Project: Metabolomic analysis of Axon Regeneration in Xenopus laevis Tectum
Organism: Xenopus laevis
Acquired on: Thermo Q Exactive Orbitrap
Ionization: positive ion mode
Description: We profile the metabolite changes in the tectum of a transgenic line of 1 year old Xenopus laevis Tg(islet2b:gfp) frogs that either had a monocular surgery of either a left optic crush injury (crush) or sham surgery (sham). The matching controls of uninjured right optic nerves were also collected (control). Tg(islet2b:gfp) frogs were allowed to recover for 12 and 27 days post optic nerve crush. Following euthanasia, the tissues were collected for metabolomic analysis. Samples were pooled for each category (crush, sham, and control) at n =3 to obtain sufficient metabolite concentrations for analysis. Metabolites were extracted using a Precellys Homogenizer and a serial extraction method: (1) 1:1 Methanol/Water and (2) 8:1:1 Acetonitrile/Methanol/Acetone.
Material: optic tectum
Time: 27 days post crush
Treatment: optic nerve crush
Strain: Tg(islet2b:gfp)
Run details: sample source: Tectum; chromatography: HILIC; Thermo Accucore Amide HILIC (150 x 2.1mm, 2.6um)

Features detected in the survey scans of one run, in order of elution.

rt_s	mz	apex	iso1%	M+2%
107	834.5759	2.1e5	34	-
107	285.3272	2.1e5	-	-
107	773.4426	2.0e5	-	-
107	581.3642	2.0e5	-	-
107	855.5049	1.9e5	-	-
107	443.3329	1.8e5	-	-
107	729.4162	1.7e5	38	-
107	374.3405	1.7e5	-	-
107	440.4085	1.7e5	-	-
107	730.5281	1.6e5	-	-
107	570.4196	1.6e5	-	-
107	71.0820	1.6e5	-	-
107	302.2834	1.6e5	-	-
107	115.1229	1.6e5	-	-
107	796.5390	1.5e5	-	-
107	763.3769	1.5e5	29	-
107	878.6013	1.5e5	-	-
107	774.5549	1.4e5	-	-
107	286.2730	1.3e5	-	-
107	394.3515	1.3e5	-	-
107	807.4033	1.3e5	-	-
107	556.4402	1.3e5	-	-
107	503.3328	1.3e5	-	-
107	428.2478	1.3e5	-	-
107	591.3491	1.3e5	-	-
107	659.3510	1.3e5	-	-
107	592.3881	1.3e5	-	-
107	703.3772	1.2e5	-	-
107	370.3668	1.2e5	-	-
107	483.1639	1.2e5	-	-
107	468.3881	1.2e5	-	-
107	493.2027	1.2e5	-	-
107	258.2783	1.2e5	-	-
107	707.4520	1.2e5	-	-
107	786.5184	1.2e5	-	-
107	202.1796	1.1e5	-	-
107	430.2636	1.1e5	-	-
107	430.2424	1.1e5	-	-
107	455.1947	1.1e5	-	-
107	400.3046	1.0e5	-	-
107	547.3229	1.0e5	-	-
107	475.3018	1.0e5	-	-
107	389.2497	1.0e5	-	-
107	686.5029	1.0e5	-	-
107	659.5811	9.8e4	-	-
107	462.2402	9.7e4	-	-
107	495.0891	9.5e4	-	-
107	405.0521	9.4e4	-	-
107	433.2032	9.3e4	-	-
107	506.3231	9.0e4	-	-
107	468.4396	8.8e4	-	-
107	533.3434	8.7e4	-	-
107	242.2471	8.7e4	-	-
107	588.3572	8.7e4	-	-
107	751.4577	8.7e4	-	-
107	94.0654	8.6e4	-	-
107	818.5806	8.4e4	-	-
107	619.4009	8.4e4	-	-
107	489.3173	8.3e4	-	-
107	577.3692	8.3e4	-	-
107	472.3619	8.1e4	-	-
107	276.2680	7.7e4	-	-
107	669.4165	7.4e4	-	-
107	663.4264	7.3e4	-	-
107	516.3878	7.3e4	-	-
107	529.2699	7.2e4	-	-
107	106.0652	7.0e4	-	-
107	632.3832	7.0e4	-	-
107	591.3850	6.9e4	-	-
107	642.4764	6.8e4	-	-
107	101.1075	6.7e4	-	-
107	922.6273	6.6e4	-	-
107	874.5703	6.0e4	-	-
109	620.4349	6.5e5	39	-
109	346.3093	6.4e5	28	-
109	203.1749	5.9e5	11	-
109	692.4043	5.7e5	40	-
109	277.1132	5.6e5	23	-
109	488.3566	5.5e5	33	-
109	139.1227	5.4e5	-	-
109	228.2680	4.5e5	18	-
109	522.3178	4.4e5	26	37
109	613.3389	4.3e5	25	-
109	653.3335	4.3e5	44	-
109	132.0030	4.3e5	-	-
109	337.1454	4.2e5	23	-
109	698.4220	4.2e5	43	19
109	664.4609	4.2e5	30	-
109	313.1976	4.1e5	-	-
109	318.2782	4.0e5	24	-
109	212.1487	4.0e5	-	-
109	196.2055	3.9e5	-	-
109	352.1814	3.9e5	31	-
109	444.3305	3.7e5	20	-
109	393.2847	3.6e5	27	-
109	331.2081	3.4e5	-	-
109	312.2887	3.3e5	-	-
109	242.2835	3.3e5	-	-
109	340.3200	3.2e5	19	-
109	314.3043	3.2e5	18	-
109	493.3121	3.2e5	32	-
109	713.3337	3.1e5	30	-
109	153.1383	3.0e5	-	-
109	296.2938	3.0e5	24	-
109	328.2320	2.9e5	-	-
109	509.2860	2.9e5	30	-
109	81.0452	2.8e5	-	-
109	270.2783	2.7e5	-	-
109	130.1589	2.7e5	-	-
109	348.3250	2.6e5	-	-
109	527.2732	2.6e5	-	-
109	736.4303	2.5e5	-	-
109	398.2403	2.5e5	-	-
109	100.1123	2.4e5	-	-
109	708.4873	2.4e5	41	-
109	483.2471	2.4e5	-	-
109	368.3512	2.3e5	-	-
109	240.1799	2.3e5	-	-
109	111.0918	2.2e5	-	-
109	182.1899	2.2e5	-	-
109	673.3387	2.2e5	-	-
109	504.3362	2.2e5	-	-
109	372.2579	2.1e5	-	-
109	477.2293	2.1e5	-	-
109	368.4240	2.1e5	-	-
109	127.1228	2.1e5	-	-
109	308.2421	2.0e5	-	-
109	537.3380	2.0e5	32	-
109	697.3597	1.9e5	35	-
109	371.0912	1.9e5	-	-
109	330.3145	1.9e5	-	-
109	482.4036	1.9e5	-	-
109	548.3624	1.8e5	-	-
109	752.5131	1.8e5	-	-
109	270.3146	1.7e5	-	-
109	342.1008	1.7e5	-	-
109	416.2840	1.6e5	-	-
109	160.1329	1.6e5	-	-
109	121.9743	1.6e5	-	-
109	338.2598	1.6e5	-	-
109	615.3254	1.6e5	-	-
109	460.3102	1.6e5	-	-
109	526.4298	1.6e5	-	-
109	571.2992	1.6e5	-	-
109	271.2736	1.5e5	-	-
109	625.3903	1.5e5	-	-
109	405.2599	1.5e5	-	-
109	268.2110	1.4e5	-	-
109	342.2111	1.4e5	-	-
109	499.2208	1.3e5	-	-
109	424.3620	1.3e5	-	-
109	438.3774	1.3e5	-	-
109	158.1536	1.3e5	-	-
109	356.3149	1.3e5	-	-
109	91.0544	1.3e5	-	-
109	285.2893	1.3e5	-	-
109	195.1487	1.3e5	-	-
109	299.3051	1.2e5	-	-
109	114.1277	1.2e5	-	-
109	429.3175	1.2e5	-	-
109	474.2897	1.2e5	-	-
109	449.3472	1.2e5	-	-
109	512.4144	1.2e5	-	-
109	547.3589	1.2e5	-	-
109	454.3724	1.2e5	-	-
109	303.1406	1.2e5	-	-
109	312.3615	1.2e5	-	-
109	498.3984	1.2e5	-	-
109	614.4818	1.1e5	-	-
109	477.3420	1.1e5	-	-
109	172.1692	1.1e5	-	-
109	283.1743	1.1e5	-	-
109	200.2004	1.1e5	-	-
109	363.1405	1.1e5	-	-
109	410.3464	1.1e5	-	-
109	97.0763	1.1e5	-	-
109	188.1640	1.1e5	-	-
109	440.3567	1.1e5	-	-
109	434.2655	1.1e5	-	-
109	108.0809	1.0e5	-	-
109	114.0662	1.0e5	-	-
109	439.2208	1.0e5	-	-
109	106.0864	1.0e5	-	-
109	479.3576	9.9e4	-	-
109	228.2317	9.9e4	-	-
109	528.4088	9.5e4	-	-
109	542.4247	9.5e4	-	-
109	386.2372	9.4e4	-	-
109	459.3277	9.0e4	-	-
109	387.0860	8.9e4	-	-
109	415.3018	8.5e4	-	-
109	757.3596	8.5e4	-	-
109	501.2180	8.2e4	-	-
109	380.3359	8.2e4	-	-
109	570.4559	8.2e4	-	-
109	484.3829	8.1e4	-	-
109	407.1666	8.0e4	-	-
109	526.3933	7.8e4	-	-
109	401.2861	7.6e4	-	-
109	600.4661	7.5e4	-	-
